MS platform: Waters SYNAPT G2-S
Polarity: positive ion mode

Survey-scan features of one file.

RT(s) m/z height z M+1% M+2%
825 446.128 9.6e2 - - -
825 213.070 8.4e2 - - -
825 643.245 6.1e2 - - -
826 359.119 1.7e3 - - -
826 402.091 1.3e3 - - -
827 375.093 2.2e3 - - -
829 136.060 1.8e3 - - -
829 236.146 1.7e3 - - -
830 297.140 5.9e3 - - -
830 299.105 4.3e3 - - -
830 401.115 1.9e3 1 20 -
830 252.140 1.9e3 1 16 -
830 268.100 1.5e3 - - -
830 226.104 8.9e2 - - -
832 289.067 9.5e2 - - -
833 738.611 9.7e2 - - -
835 764.627 1.4e3 1 46 -
835 226.177 6.6e2 - - -
835 168.045 6.4e2 - - -
836 288.083 7.8e2 - - -
837 792.658 9.0e2 1 54 -
837 386.118 8.4e2 - - -
838 275.101 6.7e2 - - -
839 800.237 7.5e2 - - -
840 758.209 3.1e4 1 68 56
840 799.237 6.7e2 - - -
840 780.138 6.4e2 1 67 -
844 832.227 3.9e4 1 81 68
848 422.464 6.5e2 - - -
850 515.529 5.0e3 1 15 4
850 516.531 1.0e3 1 19 -
852 542.556 7.5e2 - - -
853 514.526 1.3e4 - - -
853 341.013 1.7e3 - - -
854 762.210 1.4e3 - - -
854 570.587 1.2e3 - - -
854 207.029 6.6e2 - - -
855 836.213 1.0e3 - - -
855 429.082 9.8e2 - - -
855 416.030 6.3e2 - - -
860 355.065 2.6e3 - - -
860 326.961 1.0e3 - - -
860 571.595 8.2e2 - - -
861 281.047 2.5e3 - - -
861 415.030 1.6e3 - - -
861 356.065 1.1e3 - - -
861 571.590 9.5e2 - - -
864 570.588 2.0e3 - - -
865 794.712 8.3e2 - - -
865 796.730 6.9e2 - - -
866 614.170 6.4e2 - - -
867 400.978 6.4e2 - - -
868 266.995 9.4e2 - - -
873 357.062 7.8e2 - - -
873 782.710 7.5e2 1 54 -
874 796.723 1.1e3 1 37 -
874 831.668 9.8e2 1 53 27
874 808.727 9.4e2 1 44 -
874 817.657 8.2e2 - - -
874 282.047 7.6e2 - - -
874 829.654 6.3e2 - - -
874 815.643 6.3e2 1 49 -
874 523.462 6.3e2 - - -
875 522.589 1.9e3 1 51 -
875 810.741 1.2e3 1 54 19
875 822.739 1.1e3 - - -
875 820.728 8.1e2 1 66 -
875 848.754 7.6e2 - - -
876 843.671 1.0e3 1 39 -
876 841.656 8.1e2 1 46 -
876 651.557 7.8e2 - - -
876 368.420 6.5e2 - - -
877 848.762 7.3e2 1 83 -
877 275.102 6.4e2 - - -
878 796.727 1.1e3 1 40 -
878 823.745 8.3e2 - - -
879 523.596 6.2e2 1 28 -
880 845.684 8.1e2 1 54 -
880 836.755 7.8e2 - - -
881 665.572 3.6e3 - - -
881 691.587 1.4e3 1 20 25
881 824.757 1.0e3 - - -
882 550.620 1.5e4 - - -
882 552.626 1.4e3 - - -
882 681.567 8.7e2 - - -
884 666.575 1.7e3 - - -
885 551.623 6.2e3 - - -
885 265.112 1.8e3 - - -
885 843.661 7.1e2 - - -
886 537.157 1.4e3 - - -
887 692.590 7.0e2 - - -
889 503.100 9.1e2 - - -
900 689.188 6.9e2 - - -
902 339.369 1.4e3 - - -
921 326.374 1.0e3 - - -
926 691.591 7.4e2 - - -
927 241.269 1.1e3 - - -
929 149.024 6.4e2 - - -
930 460.472 6.2e2 - - -
931 837.221 6.1e2 - - -
932 779.145 7.4e2 1 70 -
934 194.077 8.4e2 - - -
938 279.090 9.5e2 - - -
939 149.025 6.5e2 - - -
946 613.173 2.0e3 - - -
947 763.207 9.3e2 - - -
948 689.190 6.9e2 - - -
953 226.104 8.5e2 - - -
954 207.030 6.3e2 - - -
964 366.405 6.1e2 - - -
966 221.082 6.9e2 - - -
967 528.506 7.0e2 - - -
968 800.233 6.4e2 - - -
969 182.188 1.2e3 - - -
969 416.029 7.4e2 - - -
971 705.130 7.2e2 - - -
971 460.473 6.5e2 - - -
972 423.193 1.5e3 - - -
975 688.197 1.5e3 - - -
976 681.570 6.1e2 - - -
978 799.234 7.7e2 - - -
985 230.245 1.0e3 - - -
985 763.211 8.0e2 - - -
985 530.521 7.1e2 - - -
986 688.190 2.0e3 - - -
986 402.092 1.2e3 1 40 -
987 686.192 1.0e4 - - -
987 281.086 3.1e3 - - -
987 538.156 1.3e3 - - -
987 150.110 8.3e2 - - -
987 707.122 8.2e2 - - -
987 266.996 6.2e2 - - -
988 537.158 1.8e3 - - -
988 350.106 1.1e3 1 20 -
988 269.300 9.6e2 - - -
988 837.226 7.9e2 - - -
991 516.534 8.6e2 - - -
991 689.190 6.9e2 1 52 -
992 684.193 2.1e4 - - -
992 375.093 1.2e3 1 24 -
992 258.276 7.6e2 - - -
992 763.214 7.5e2 - - -
992 402.404 7.4e2 - - -
992 800.237 6.4e2 - - -
993 687.191 4.3e3 - - -
993 130.157 1.2e3 - - -
993 343.011 7.5e2 - - -
993 357.064 6.3e2 - - -
994 612.174 5.7e3 - - -
994 169.131 9.8e2 - - -
994 194.151 9.7e2 - - -
994 356.065 9.6e2 - - -
994 124.085 7.8e2 - - -
995 209.151 7.7e2 - - -
996 335.339 6.2e2 - - -
997 610.175 1.4e4 1 57 -
999 226.177 9.6e2 1 22 -
999 666.577 9.1e2 - - -
999 503.103 8.3e2 - - -
999 389.391 7.2e2 - - -
1000 285.331 1.1e3 - - -
1003 613.174 2.4e3 1 42 -
1003 401.209 6.2e2 - - -
1005 208.167 2.0e3 - - -
1006 536.157 3.3e3 - - -
1007 503.099 9.0e2 - - -
1007 401.212 7.0e2 - - -
1010 763.208 7.6e2 - - -
1020 614.173 1.0e3 - - -
1021 836.238 7.6e2 - - -
1021 460.472 6.6e2 - - -
1028 352.122 8.1e2 - - -
1030 762.208 1.7e3 - - -
1039 631.104 9.5e2 - - -
1045 781.137 1.0e3 - - -
1048 782.139 6.6e2 - - -
1051 688.183 8.4e2 - - -
1058 160.899 7.7e2 - - -
1061 614.170 7.7e2 - - -
1066 516.529 6.3e2 - - -
1067 836.239 6.7e2 - - -
1069 114.892 6.9e2 - - -
1072 799.237 2.6e3 - - -
1073 836.217 6.4e2 1 65 -
1074 415.031 8.0e2 - - -
1075 802.237 1.1e3 - - -
1078 801.237 1.8e3 - - -
1082 528.506 6.8e2 - - -
1084 799.237 2.5e3 - - -
1084 631.104 1.5e3 - - -
1084 633.103 8.1e2 - - -
1086 176.873 1.7e3 - - -
1086 112.894 1.3e3 - - -
1086 708.121 9.7e2 - - -
1086 614.175 6.1e2 - - -
1087 665.580 6.1e2 - - -
1088 632.105 9.8e2 - - -
1092 257.964 7.4e2 - - -
1094 799.240 2.3e3 - - -
1095 800.238 2.1e3 - - -
